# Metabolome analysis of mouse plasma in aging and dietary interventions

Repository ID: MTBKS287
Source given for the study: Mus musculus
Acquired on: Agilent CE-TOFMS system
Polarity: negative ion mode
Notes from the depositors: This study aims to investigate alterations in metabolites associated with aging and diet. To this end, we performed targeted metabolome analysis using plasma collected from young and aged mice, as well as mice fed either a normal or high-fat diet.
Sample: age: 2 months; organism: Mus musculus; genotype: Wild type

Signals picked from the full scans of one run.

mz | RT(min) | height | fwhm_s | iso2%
121.727 | 22.03 | 1.4e3 | 9 | -
120.856 | 22.04 | 2.6e3 | 7 | -
118.983 | 22.04 | 1.6e3 | 9 | -
60.166 | 22.05 | 7.0e3 | 37 | -
92.313 | 22.06 | 3.3e3 | 9 | -
121.560 | 22.07 | 1.7e3 | 5 | -
121.278 | 22.08 | 2.1e3 | 5 | -
59.959 | 22.09 | 7.1e3 | 7 | -
61.577 | 22.10 | 1.7e3 | 8 | -
120.971 | 22.12 | 2.4e3 | 5 | -
61.669 | 22.12 | 1.6e3 | 6 | -
119.822 | 22.13 | 8.0e3 | 6 | -
121.752 | 22.13 | 1.5e3 | 8 | -
61.655 | 22.17 | 1.5e3 | 5 | -
89.028 | 22.17 | 1.5e3 | 3 | -
58.937 | 22.18 | 4.5e3 | 9 | -
120.574 | 22.18 | 3.6e3 | 4 | -
194.989 | 22.18 | 2.3e3 | 17 | -
106.021 | 22.19 | 1.7e3 | 11 | -
61.874 | 22.22 | 1.3e3 | 5 | -
66.001 | 22.22 | 1.3e3 | 4 | -
60.143 | 22.23 | 7.2e3 | 8 | -
92.369 | 22.23 | 3.0e3 | 6 | -
61.459 | 22.23 | 2.0e3 | 9 | -
60.790 | 22.24 | 2.8e3 | 8 | -
61.089 | 22.25 | 3.3e3 | 5 | -
92.402 | 22.26 | 2.6e3 | 5 | -
123.993 | 22.26 | 2.1e3 | 36 | -
120.452 | 22.27 | 4.0e3 | 8 | -
120.881 | 22.27 | 2.5e3 | 10 | -
92.648 | 22.27 | 1.6e3 | 5 | -
64.992 | 22.27 | 1.3e3 | 10 | -
119.968 | 22.28 | 6.2e3 | 5 | -
58.878 | 22.28 | 4.1e3 | 4 | -
92.313 | 22.28 | 3.3e3 | 4 | -
62.025 | 22.28 | 2.5e3 | 5 | -
60.288 | 22.29 | 5.4e3 | 9 | -
122.037 | 22.29 | 2.7e3 | 5 | -
62.066 | 22.29 | 1.4e3 | 7 | -
121.522 | 22.32 | 1.7e3 | 7 | -
